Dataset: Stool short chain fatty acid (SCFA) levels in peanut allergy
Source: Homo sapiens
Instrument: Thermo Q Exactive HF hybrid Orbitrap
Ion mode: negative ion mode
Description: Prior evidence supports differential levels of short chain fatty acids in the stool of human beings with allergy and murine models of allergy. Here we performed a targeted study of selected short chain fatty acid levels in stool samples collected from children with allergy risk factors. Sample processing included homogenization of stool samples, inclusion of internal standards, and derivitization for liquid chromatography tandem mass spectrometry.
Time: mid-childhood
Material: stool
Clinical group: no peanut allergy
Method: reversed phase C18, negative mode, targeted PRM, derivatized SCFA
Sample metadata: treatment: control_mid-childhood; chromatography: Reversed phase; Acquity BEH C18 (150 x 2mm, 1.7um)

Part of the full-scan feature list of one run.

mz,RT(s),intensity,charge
385.9393,443,5.8e3,-
464.8789,443,5.3e3,-
219.8623,444,5.7e3,-
204.9662,444,5.3e3,-
359.1404,444,7.0e3,-
315.8639,444,5.6e3,-
242.8747,444,5.3e3,-
297.1344,445,6.4e3,-
202.9605,445,4.7e3,-
288.9006,445,6.3e3,-
285.1167,445,5.3e3,-
291.8746,445,5.2e3,-
259.0137,445,5.6e3,-
222.8989,445,4.7e3,-
430.9285,446,4.9e3,-
345.8643,446,4.8e3,-
286.9123,446,4.8e3,-
363.8697,446,7.7e3,-
222.9108,446,7.2e3,-
387.8759,446,6.2e3,-
313.1080,446,5.1e3,-
385.9392,446,4.7e3,-
461.1699,447,6.1e3,-
165.9298,447,5.1e3,-
475.1644,447,1.7e4,1
167.8359,447,2.0e4,-
293.1257,447,1.3e4,-
199.9208,447,1.1e4,-
365.8891,447,7.0e3,-
219.8622,447,5.0e3,-
322.8931,447,4.7e3,-
236.9362,447,4.7e3,-
174.9962,447,1.3e4,-
340.0222,447,1.2e4,-
235.9900,447,8.8e3,-
255.1238,447,7.0e3,-
345.9019,447,6.0e3,-
234.9340,447,4.7e3,-
417.9254,448,6.6e3,-
180.9305,448,6.5e3,-
